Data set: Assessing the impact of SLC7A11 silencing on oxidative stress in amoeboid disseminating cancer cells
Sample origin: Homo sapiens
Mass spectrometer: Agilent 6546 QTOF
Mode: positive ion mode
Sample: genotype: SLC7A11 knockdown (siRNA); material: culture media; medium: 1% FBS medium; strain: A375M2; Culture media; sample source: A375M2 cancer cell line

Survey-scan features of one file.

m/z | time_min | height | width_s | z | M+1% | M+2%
213.086 | 5.03 | 1.8e4 | 21 | 1 | 15 | -
290.960 | 5.03 | 1.1e4 | 10 | - | - | -
488.969 | 5.03 | 1.0e4 | 10 | - | - | -
150.967 | 5.03 | 7.8e3 | 12 | - | - | -
310.058 | 5.03 | 6.5e3 | 25 | - | - | -
381.056 | 5.03 | 6.3e3 | 8 | - | - | -
344.057 | 5.03 | 6.2e3 | 20 | - | - | -
226.043 | 5.04 | 2.8e4 | 29 | - | - | -
445.006 | 5.04 | 2.3e4 | 19 | 1 | 14 | -
218.938 | 5.04 | 2.2e4 | 28 | - | - | -
281.123 | 5.04 | 1.9e4 | 11 | 1 | 16 | -
242.916 | 5.04 | 1.8e4 | 17 | - | - | -
195.121 | 5.04 | 1.7e4 | 8 | - | - | -
240.998 | 5.04 | 1.5e4 | 14 | 1 | 15 | -
466.987 | 5.04 | 1.5e4 | 17 | 1 | 18 | -
468.129 | 5.04 | 1.1e4 | 14 | 1 | 23 | -
139.023 | 5.04 | 9.3e3 | 10 | - | - | -
174.990 | 5.04 | 8.3e3 | 12 | - | - | -
157.034 | 5.04 | 7.5e3 | 10 | - | - | -
258.880 | 5.04 | 7.5e3 | 15 | - | - | -
429.029 | 5.04 | 6.8e3 | 13 | - | - | -
376.891 | 5.04 | 6.6e3 | 53 | - | - | -
456.825 | 5.04 | 5.9e3 | 20 | - | - | -
267.144 | 5.06 | 2.0e4 | 50 | - | - | -
288.970 | 5.06 | 1.2e4 | 13 | 1 | 22 | 33
173.011 | 5.06 | 1.1e4 | 10 | - | - | -
353.011 | 5.06 | 8.6e3 | 9 | - | - | -
264.897 | 5.06 | 7.2e3 | 8 | - | - | -
236.899 | 5.08 | 3.0e4 | 22 | - | - | -
304.948 | 5.08 | 1.9e4 | 21 | - | - | -
348.911 | 5.08 | 1.5e4 | 12 | - | - | -
167.080 | 5.08 | 1.4e4 | 44 | - | - | -
235.117 | 5.08 | 9.2e3 | 12 | - | - | -
482.953 | 5.08 | 7.3e3 | 22 | - | - | -
132.065 | 5.08 | 6.3e3 | 22 | - | - | -
439.953 | 5.08 | 5.9e3 | 33 | - | - | -
100.075 | 5.09 | 7.0e3 | 11 | - | - | -
326.929 | 5.11 | 1.5e4 | 18 | - | - | -
214.927 | 5.11 | 9.9e3 | 27 | - | - | -
342.895 | 5.13 | 1.8e4 | 26 | - | - | -
126.936 | 5.14 | 7.0e3 | 23 | - | - | -
196.916 | 5.16 | 6.6e3 | 47 | - | - | -
150.055 | 5.19 | 4.6e4 | 17 | 1 | 11 | -
204.122 | 5.21 | 3.4e4 | 9 | 1 | 13 | -
334.019 | 5.21 | 1.0e4 | 19 | - | - | -
122.059 | 5.23 | 9.5e3 | 17 | - | - | -
486.068 | 5.26 | 8.5e3 | 14 | - | - | -
316.122 | 5.26 | 6.4e3 | 11 | - | - | -
130.085 | 5.28 | 1.6e4 | 15 | - | - | -
433.937 | 5.28 | 9.6e3 | 46 | - | - | -
199.070 | 5.28 | 7.2e3 | 36 | - | - | -
577.061 | 5.28 | 6.4e3 | 21 | - | - | -
294.140 | 5.29 | 2.8e4 | 13 | 1 | 19 | -
181.096 | 5.29 | 1.8e4 | 16 | - | - | -
133.031 | 5.31 | 4.6e4 | 10 | 1 | 7 | 6
102.054 | 5.31 | 2.2e4 | 10 | - | - | -
220.035 | 5.31 | 1.2e4 | 23 | - | - | -
363.967 | 5.31 | 6.7e3 | 10 | - | - | -
104.052 | 5.33 | 4.0e4 | 9 | - | - | -
401.099 | 5.33 | 1.4e4 | 27 | 1 | 32 | -
396.993 | 5.33 | 6.8e3 | 45 | - | - | -
104.999 | 5.33 | 6.6e3 | 9 | - | - | -
138.064 | 5.34 | 1.4e4 | 32 | - | - | -
417.971 | 5.34 | 1.4e4 | 56 | 1 | 19 | -
385.134 | 5.34 | 8.0e3 | 41 | - | - | -
254.148 | 5.34 | 7.1e3 | 15 | - | - | -
582.172 | 5.34 | 6.1e3 | 24 | 1 | 46 | -
220.027 | 5.36 | 1.9e4 | 46 | - | - | -
125.048 | 5.39 | 7.1e3 | 38 | - | - | -
487.948 | 5.41 | 1.2e4 | 10 | - | - | -
117.056 | 5.43 | 3.2e4 | 38 | - | - | -
266.032 | 5.43 | 6.7e3 | 38 | - | - | -
471.076 | 5.44 | 1.7e4 | 22 | - | - | -
684.985 | 5.44 | 6.2e3 | 22 | - | - | -
148.046 | 5.46 | 2.6e4 | 39 | - | - | -
137.086 | 5.46 | 1.5e4 | 45 | - | - | -
207.054 | 5.46 | 1.2e4 | 21 | - | - | -
290.003 | 5.46 | 1.2e4 | 24 | - | - | -
208.047 | 5.46 | 1.2e4 | 19 | - | - | -
244.015 | 5.46 | 9.0e3 | 22 | - | - | -
252.030 | 5.46 | 8.5e3 | 23 | - | - | -
118.040 | 5.46 | 8.1e3 | 32 | - | - | -
112.050 | 5.48 | 2.1e4 | 48 | - | - | -
149.048 | 5.48 | 1.7e4 | 22 | - | - | -
449.989 | 5.48 | 1.0e4 | 24 | 1 | 31 | 32
101.038 | 5.48 | 9.7e3 | 36 | - | - | -
128.015 | 5.48 | 9.1e3 | 22 | - | - | -
374.914 | 5.48 | 7.7e3 | 34 | - | - | -
101.024 | 5.48 | 6.4e3 | 15 | - | - | -
165.062 | 5.49 | 3.4e4 | 21 | - | - | -
147.051 | 5.49 | 1.9e4 | 42 | - | - | -
487.946 | 5.49 | 1.5e4 | 23 | - | - | -
147.014 | 5.49 | 1.3e4 | 19 | - | - | -
641.928 | 5.49 | 1.3e4 | 23 | - | - | -
541.051 | 5.49 | 1.0e4 | 18 | 1 | 25 | -
503.913 | 5.49 | 8.6e3 | 25 | - | - | -
465.966 | 5.51 | 4.2e4 | 22 | 1 | 13 | 8
124.057 | 5.51 | 2.2e4 | 21 | - | - | -
205.048 | 5.51 | 9.6e3 | 18 | - | - | -
290.012 | 5.51 | 8.5e3 | 21 | - | - | -
471.980 | 5.51 | 6.8e3 | 30 | - | - | -
421.975 | 5.51 | 6.0e3 | 20 | - | - | -
433.129 | 5.53 | 1.3e4 | 17 | - | - | -
280.088 | 5.53 | 1.2e4 | 43 | - | - | -
251.054 | 5.53 | 1.0e4 | 20 | - | - | -
525.085 | 5.53 | 9.7e3 | 14 | 1 | 29 | -
104.056 | 5.53 | 9.5e3 | 31 | - | - | -
107.055 | 5.53 | 7.7e3 | 41 | - | - | -
103.060 | 5.53 | 6.3e3 | 40 | - | - | -
118.016 | 5.54 | 4.2e4 | 22 | - | - | -
296.020 | 5.54 | 1.4e4 | 24 | - | - | -
258.107 | 5.54 | 1.1e4 | 24 | - | - | -
121.071 | 5.54 | 1.0e4 | 45 | - | - | -
276.034 | 5.54 | 7.8e3 | 20 | - | - | -
159.042 | 5.54 | 7.4e3 | 19 | - | - | -
717.014 | 5.54 | 7.3e3 | 18 | 1 | 25 | -
105.051 | 5.54 | 7.3e3 | 38 | - | - | -
275.041 | 5.56 | 1.2e4 | 20 | - | - | -
663.907 | 5.56 | 6.8e3 | 26 | - | - | -
106.064 | 5.56 | 6.3e3 | 38 | - | - | -
108.080 | 5.58 | 2.4e4 | 39 | - | - | -
146.034 | 5.58 | 9.9e3 | 21 | - | - | -
363.153 | 5.63 | 1.5e4 | 39 | - | - | -
138.080 | 5.63 | 1.0e4 | 41 | - | - | -
135.067 | 5.64 | 1.4e4 | 36 | - | - | -
158.080 | 5.66 | 6.2e3 | 30 | - | - | -
380.012 | 5.69 | 9.6e3 | 47 | - | - | -
571.952 | 5.69 | 9.3e3 | 47 | - | - | -
288.201 | 5.71 | 9.3e3 | 15 | - | - | -
593.930 | 5.71 | 6.6e3 | 22 | - | - | -
214.926 | 5.73 | 1.1e4 | 7 | - | - | -
237.083 | 5.81 | 1.2e4 | 24 | 1 | 17 | -
117.930 | 5.83 | 9.6e3 | 21 | - | - | -
196.916 | 5.83 | 9.1e3 | 11 | - | - | -
604.789 | 5.83 | 6.7e3 | 29 | - | - | -
428.827 | 5.86 | 2.0e4 | 48 | - | - | -
298.869 | 5.86 | 1.0e4 | 30 | - | - | -
376.892 | 5.86 | 7.6e3 | 58 | - | - | -
434.843 | 5.88 | 1.3e4 | 27 | - | - | -
374.903 | 5.88 | 1.2e4 | 62 | - | - | -
102.925 | 5.89 | 1.8e4 | 49 | - | - | -
198.939 | 5.91 | 2.2e4 | 46 | 1 | 20 | 19
180.929 | 5.91 | 1.4e4 | 55 | - | - | -
328.098 | 5.93 | 2.1e4 | 25 | 1 | 18 | -
252.142 | 5.93 | 8.8e3 | 38 | - | - | -
218.888 | 5.93 | 7.9e3 | 26 | - | - | -
246.933 | 5.93 | 7.3e3 | 76 | - | - | -
116.940 | 5.94 | 1.9e4 | 49 | - | - | -
390.880 | 5.96 | 4.5e4 | 68 | - | - | -
566.842 | 5.96 | 1.1e4 | 66 | - | - | -
372.869 | 5.96 | 7.0e3 | 55 | - | - | -
230.889 | 5.99 | 7.4e3 | 55 | - | - | -
610.803 | 5.99 | 6.1e3 | 29 | - | - | -
588.822 | 6.01 | 8.9e3 | 63 | - | - | -
126.936 | 6.01 | 8.6e3 | 31 | - | - | -
414.995 | 6.03 | 1.6e4 | 11 | - | - | -
196.916 | 6.03 | 7.9e3 | 27 | - | - | -
223.067 | 6.04 | 2.9e4 | 14 | 1 | 11 | -
922.003 | 6.06 | 9.6e3 | 67 | 1 | 30 | -
201.086 | 6.10 | 4.6e4 | 9 | 1 | 11 | -
113.070 | 6.10 | 4.0e4 | 11 | - | - | -
102.054 | 6.10 | 1.1e4 | 12 | - | - | -
215.101 | 6.10 | 6.4e3 | 34 | - | - | -
431.058 | 6.10 | 6.2e3 | 8 | - | - | -
444.890 | 6.11 | 1.6e4 | 16 | - | - | -
230.980 | 6.13 | 1.5e4 | 12 | - | - | -
582.905 | 6.13 | 1.3e4 | 12 | - | - | -
258.978 | 6.13 | 6.0e3 | 13 | - | - | -
236.996 | 6.15 | 3.1e4 | 11 | 1 | 9 | -
428.923 | 6.15 | 2.8e4 | 13 | - | - | -
111.007 | 6.15 | 2.4e4 | 10 | 1 | 8 | -
127.057 | 6.15 | 2.2e4 | 49 | - | - | -
390.965 | 6.15 | 1.6e4 | 11 | 1 | 26 | 21
598.968 | 6.15 | 1.3e4 | 9 | 1 | 22 | -
620.947 | 6.15 | 1.3e4 | 9 | 1 | 23 | -
412.955 | 6.15 | 1.2e4 | 9 | - | - | -
126.969 | 6.15 | 1.0e4 | 10 | - | - | -
107.962 | 6.15 | 8.1e3 | 11 | - | - | -
626.867 | 6.15 | 7.9e3 | 14 | - | - | -
392.955 | 6.15 | 7.1e3 | 9 | - | - | -
140.985 | 6.15 | 6.5e3 | 10 | - | - | -
636.914 | 6.15 | 6.0e3 | 10 | - | - | -
423.006 | 6.16 | 4.0e4 | 9 | 1 | 19 | 6
208.066 | 6.16 | 2.1e4 | 44 | 1 | 12 | -
139.001 | 6.16 | 1.7e4 | 10 | - | - | -
407.029 | 6.16 | 1.3e4 | 8 | 1 | 43 | 23
615.031 | 6.16 | 1.2e4 | 7 | 1 | 19 | -
604.885 | 6.16 | 1.1e4 | 12 | - | - | -
450.906 | 6.16 | 8.1e3 | 17 | - | - | -
318.962 | 6.16 | 8.1e3 | 8 | - | - | -
642.931 | 6.16 | 6.5e3 | 12 | - | - | -
129.017 | 6.16 | 6.5e3 | 9 | - | - | -
434.940 | 6.18 | 1.1e4 | 12 | - | - | -
444.987 | 6.18 | 1.0e4 | 11 | 1 | 22 | -
140.949 | 6.18 | 8.3e3 | 50 | - | - | -
620.852 | 6.18 | 6.9e3 | 15 | - | - | -
176.970 | 6.20 | 3.8e4 | 46 | - | - | -
124.990 | 6.20 | 1.4e4 | 12 | - | - | -
226.127 | 6.21 | 1.6e4 | 16 | - | - | -
102.036 | 6.23 | 1.4e4 | 43 | - | - | -
502.095 | 6.23 | 6.4e3 | 18 | - | - | -
412.861 | 6.28 | 2.5e4 | 70 | - | - | -
210.104 | 6.28 | 8.5e3 | 9 | - | - | -
156.980 | 6.31 | 1.2e4 | 14 | - | - | -
110.975 | 6.33 | 1.8e4 | 16 | - | - | -
332.943 | 6.33 | 1.6e4 | 14 | 1 | 9 | -
370.889 | 6.33 | 8.0e3 | 11 | - | - | -
202.923 | 6.35 | 1.2e4 | 65 | - | - | -
237.083 | 6.35 | 1.1e4 | 13 | - | - | -
138.969 | 6.35 | 7.9e3 | 13 | - | - | -
354.924 | 6.36 | 8.4e3 | 13 | - | - | -
294.087 | 6.38 | 8.7e3 | 12 | - | - | -
260.195 | 6.40 | 2.1e4 | 25 | 1 | 19 | -
286.021 | 6.41 | 1.2e4 | 11 | 1 | 14 | -
129.101 | 6.43 | 2.2e4 | 33 | - | - | -
519.921 | 6.43 | 1.2e4 | 11 | - | - | -
415.063 | 6.43 | 6.1e3 | 9 | - | - | -
396.895 | 6.45 | 1.2e4 | 68 | - | - | -
152.018 | 6.45 | 6.5e3 | 14 | - | - | -
220.934 | 6.46 | 4.6e4 | 65 | - | - | -
167.996 | 6.46 | 2.8e4 | 13 | 1 | 7 | -
121.990 | 6.46 | 2.3e4 | 12 | - | - | -
365.940 | 6.46 | 1.6e4 | 14 | - | - | -
381.906 | 6.46 | 1.4e4 | 11 | - | - | -
327.066 | 6.46 | 8.2e3 | 9 | 1 | 33 | -
457.023 | 6.46 | 6.1e3 | 9 | - | - | -
297.037 | 6.48 | 3.3e4 | 8 | 1 | 13 | -
174.013 | 6.48 | 3.1e4 | 9 | 1 | 10 | -
473.000 | 6.48 | 2.9e4 | 8 | 1 | 14 | -
140.001 | 6.48 | 2.8e4 | 12 | 1 | 10 | -
426.079 | 6.48 | 2.0e4 | 7 | 1 | 25 | -
494.981 | 6.48 | 1.4e4 | 9 | 1 | 20 | -
327.981 | 6.48 | 1.2e4 | 11 | - | - | -
198.023 | 6.48 | 7.7e3 | 14 | - | - | -
124.023 | 6.48 | 7.7e3 | 9 | - | - | -
555.121 | 6.48 | 7.5e3 | 7 | - | - | -
410.101 | 6.48 | 7.3e3 | 8 | 1 | 33 | -
632.786 | 6.48 | 6.0e3 | 34 | - | - | -
152.031 | 6.50 | 4.0e4 | 10 | 1 | 10 | -
439.110 | 6.50 | 2.7e4 | 13 | 1 | 22 | -
242.915 | 6.50 | 1.8e4 | 30 | - | - | -
461.092 | 6.50 | 1.3e4 | 13 | 1 | 26 | -
214.001 | 6.50 | 1.2e4 | 14 | - | - | -
418.877 | 6.50 | 1.1e4 | 44 | - | - | -
541.901 | 6.50 | 8.4e3 | 12 | - | - | -
343.042 | 6.50 | 8.2e3 | 9 | - | - | -
412.153 | 6.50 | 8.0e3 | 8 | - | - | -
428.131 | 6.51 | 2.1e4 | 9 | 1 | 22 | -
514.029 | 6.51 | 1.3e4 | 22 | - | - | -
115.074 | 6.51 | 1.1e4 | 23 | - | - | -
423.133 | 6.51 | 9.4e3 | 14 | 1 | 45 | -
278.081 | 6.51 | 6.6e3 | 20 | - | - | -
456.825 | 6.51 | 6.6e3 | 33 | - | - | -
319.019 | 6.51 | 6.4e3 | 10 | - | - | -
475.052 | 6.53 | 1.6e4 | 14 | 1 | 29 | -
440.859 | 6.53 | 9.6e3 | 30 | - | - | -
497.033 | 6.53 | 8.9e3 | 14 | - | - | -
414.206 | 6.53 | 7.3e3 | 11 | - | - | -
299.089 | 6.55 | 2.1e4 | 12 | 1 | 19 | -
467.109 | 6.55 | 7.3e3 | 11 | - | - | -
430.183 | 6.56 | 1.5e4 | 12 | 1 | 26 | -
705.956 | 6.58 | 1.1e4 | 23 | - | - | -
610.805 | 6.60 | 6.7e3 | 39 | - | - | -
721.923 | 6.60 | 6.1e3 | 16 | - | - | -
249.083 | 6.63 | 1.3e4 | 23 | - | - | -
523.979 | 6.63 | 1.2e4 | 27 | - | - | -
661.994 | 6.63 | 1.1e4 | 29 | - | - | -
330.033 | 6.63 | 9.3e3 | 17 | - | - | -
352.015 | 6.63 | 7.6e3 | 10 | - | - | -
216.053 | 6.65 | 1.3e4 | 13 | - | - | -
176.064 | 6.65 | 1.3e4 | 15 | - | - | -
154.083 | 6.65 | 1.2e4 | 17 | - | - | -
124.036 | 6.65 | 1.0e4 | 21 | - | - | -
266.079 | 6.65 | 8.3e3 | 27 | - | - | -
727.938 | 6.65 | 7.5e3 | 22 | - | - | -
543.954 | 6.65 | 7.2e3 | 12 | - | - | -
383.960 | 6.65 | 6.3e3 | 18 | - | - | -
367.992 | 6.66 | 1.5e4 | 12 | - | - | -
529.995 | 6.66 | 1.4e4 | 25 | 1 | 21 | -
470.055 | 6.66 | 1.1e4 | 25 | - | - | -
463.144 | 6.66 | 8.4e3 | 11 | - | - | -
508.013 | 6.68 | 3.3e4 | 24 | - | - | -
271.125 | 6.68 | 8.6e3 | 5 | - | - | -
499.086 | 6.68 | 7.9e3 | 11 | - | - | -
319.137 | 6.68 | 7.7e3 | 6 | - | - | -
689.990 | 6.68 | 7.5e3 | 22 | - | - | -
536.012 | 6.68 | 7.3e3 | 18 | - | - | -
250.102 | 6.68 | 6.5e3 | 26 | - | - | -
277.090 | 6.68 | 6.5e3 | 27 | - | - | -
277.077 | 6.70 | 4.5e4 | 25 | - | - | -
587.200 | 6.70 | 3.4e4 | 10 | 1 | 27 | 6
276.094 | 6.70 | 2.7e4 | 22 | - | - | -
286.174 | 6.70 | 1.7e4 | 15 | 1 | 18 | -
683.975 | 6.70 | 1.2e4 | 24 | - | - | -
757.146 | 6.70 | 1.2e4 | 14 | 1 | 36 | -
249.053 | 6.70 | 1.1e4 | 23 | - | - | -
112.050 | 6.70 | 1.1e4 | 4 | - | - | -
609.183 | 6.70 | 1.0e4 | 14 | 1 | 42 | -
150.054 | 6.70 | 7.0e3 | 6 | - | - | -
151.047 | 6.70 | 6.6e3 | 23 | - | - | -
581.184 | 6.71 | 4.4e4 | 8 | 1 | 30 | 7
143.080 | 6.71 | 3.9e4 | 25 | 1 | 10 | -
603.166 | 6.71 | 2.2e4 | 8 | - | - | -
492.046 | 6.71 | 2.0e4 | 17 | 1 | 15 | -
254.112 | 6.71 | 1.5e4 | 45 | - | - | -
330.200 | 6.71 | 1.4e4 | 6 | - | - | -
253.078 | 6.71 | 1.3e4 | 8 | - | - | -
150.076 | 6.71 | 1.1e4 | 4 | - | - | -
779.126 | 6.71 | 1.1e4 | 13 | 1 | 36 | -
763.162 | 6.71 | 1.0e4 | 9 | - | - | -
668.009 | 6.71 | 9.5e3 | 19 | - | - | -
588.199 | 6.71 | 9.0e3 | 10 | 1 | 23 | -
285.164 | 6.71 | 8.7e3 | 12 | - | - | -
785.143 | 6.71 | 8.7e3 | 12 | 1 | 37 | -
801.109 | 6.71 | 7.4e3 | 14 | 1 | 38 | -
807.122 | 6.71 | 6.6e3 | 10 | 1 | 46 | -
441.163 | 6.73 | 3.6e4 | 10 | 1 | 26 | -
301.141 | 6.73 | 3.0e4 | 10 | 1 | 19 | -
128.070 | 6.73 | 2.8e4 | 26 | - | - | -
241.153 | 6.73 | 2.7e4 | 6 | - | - | -
432.235 | 6.73 | 1.2e4 | 10 | 1 | 25 | -
108.043 | 6.73 | 1.1e4 | 10 | - | - | -
425.185 | 6.73 | 8.5e3 | 11 | - | - | -
477.104 | 6.73 | 7.2e3 | 13 | 1 | 25 | -
540.157 | 6.73 | 6.8e3 | 6 | - | - | -
445.005 | 6.73 | 6.1e3 | 5 | - | - | -
472.044 | 6.73 | 5.9e3 | 27 | - | - | -
231.096 | 6.75 | 3.0e4 | 7 | 1 | 13 | -
123.067 | 6.75 | 2.4e4 | 5 | - | - | -
182.043 | 6.75 | 1.3e4 | 28 | - | - | -
107.072 | 6.75 | 1.3e4 | 4 | - | - | -
137.046 | 6.75 | 1.2e4 | 4 | - | - | -
105.044 | 6.75 | 1.1e4 | 5 | - | - | -
174.122 | 6.75 | 9.9e3 | 6 | - | - | -
136.038 | 6.75 | 9.7e3 | 28 | - | - | -
122.059 | 6.75 | 8.9e3 | 5 | - | - | -
561.134 | 6.75 | 8.2e3 | 4 | - | - | -
213.085 | 6.75 | 7.0e3 | 11 | - | - | -
600.152 | 6.76 | 1.4e4 | 5 | - | - | -
1260.298 | 6.78 | 1.2e4 | 7 | 1 | 74 | 30
1546.395 | 6.80 | 1.9e4 | 4 | 2 | 104 | -
472.110 | 6.80 | 1.3e4 | 8 | - | - | -
556.130 | 6.80 | 8.3e3 | 7 | - | - | -
1237.818 | 6.81 | 4.0e4 | 5 | 2 | 206 | -
134.048 | 6.81 | 2.0e4 | 6 | - | - | -
616.159 | 6.81 | 1.7e4 | 6 | 1 | 41 | -
1240.318 | 6.81 | 1.7e4 | 5 | 1 | 40 | -
309.077 | 6.81 | 1.5e4 | 6 | - | - | -
1236.316 | 6.81 | 1.5e4 | 6 | - | - | -
278.569 | 6.81 | 1.4e4 | 7 | - | - | -
384.090 | 6.81 | 1.4e4 | 7 | - | - | -
1248.308 | 6.81 | 1.1e4 | 5 | 2 | 88 | -
1236.822 | 6.81 | 9.3e3 | 4 | - | - | -
489.119 | 6.81 | 8.5e3 | 6 | - | - | -
1325.295 | 6.81 | 7.9e3 | 4 | 2 | 96 | -
140.015 | 6.81 | 7.3e3 | 5 | - | - | -
145.052 | 6.81 | 7.2e3 | 5 | - | - | -
214.023 | 6.81 | 6.8e3 | 5 | - | - | -
1256.788 | 6.81 | 6.0e3 | 4 | 2 | 105 | -
1557.383 | 6.81 | 6.0e3 | 4 | 2 | 119 | -
342.057 | 6.81 | 5.9e3 | 6 | - | - | -
238.023 | 6.83 | 3.1e4 | 7 | - | - | -
102.054 | 6.83 | 3.0e4 | 7 | - | - | -
1259.297 | 6.83 | 2.4e4 | 7 | - | - | -
427.089 | 6.83 | 2.2e4 | 6 | - | - | -
248.061 | 6.83 | 1.6e4 | 5 | - | - | -
142.031 | 6.83 | 1.5e4 | 6 | - | - | -
473.094 | 6.83 | 1.5e4 | 7 | - | - | -
246.046 | 6.83 | 1.3e4 | 6 | - | - | -
1275.263 | 6.83 | 1.2e4 | 6 | 1 | 46 | 37
133.052 | 6.83 | 1.2e4 | 7 | - | - | -
175.118 | 6.83 | 1.1e4 | 5 | - | - | -
310.084 | 6.83 | 1.1e4 | 7 | - | - | -
185.037 | 6.83 | 1.1e4 | 7 | - | - | -
1413.281 | 6.83 | 1.1e4 | 6 | 1 | 45 | 51
247.053 | 6.83 | 9.0e3 | 6 | - | - | -
294.066 | 6.83 | 8.6e3 | 6 | - | - | -
260.078 | 6.83 | 8.3e3 | 7 | - | - | -
233.057 | 6.83 | 8.2e3 | 6 | - | - | -
116.070 | 6.83 | 8.2e3 | 6 | - | - | -
174.110 | 6.83 | 7.5e3 | 6 | - | - | -
142.085 | 6.83 | 6.5e3 | 5 | - | - | -
202.179 | 6.83 | 6.3e3 | 8 | - | - | -
1258.301 | 6.83 | 6.1e3 | 5 | - | - | -
781.215 | 6.85 | 4.5e4 | 5 | 1 | 34 | 14
283.137 | 6.85 | 3.7e4 | 5 | 1 | 18 | -
795.125 | 6.85 | 2.5e4 | 9 | 1 | 24 | 19
197.127 | 6.85 | 2.2e4 | 5 | - | - | -
256.175 | 6.85 | 1.8e4 | 5 | - | - | -
258.143 | 6.85 | 1.6e4 | 5 | - | - | -
158.091 | 6.85 | 1.3e4 | 5 | - | - | -
199.070 | 6.85 | 1.3e4 | 12 | - | - | -
291.066 | 6.85 | 1.2e4 | 9 | - | - | -
167.080 | 6.85 | 8.7e3 | 19 | - | - | -
382.106 | 6.85 | 7.9e3 | 5 | - | - | -
213.121 | 6.85 | 7.0e3 | 5 | - | - | -
833.072 | 6.86 | 3.7e4 | 4 | 1 | 27 | 16
817.105 | 6.86 | 2.9e4 | 4 | 1 | 25 | 24
663.125 | 6.86 | 2.1e4 | 5 | - | - | -
839.086 | 6.86 | 1.6e4 | 5 | 1 | 29 | -
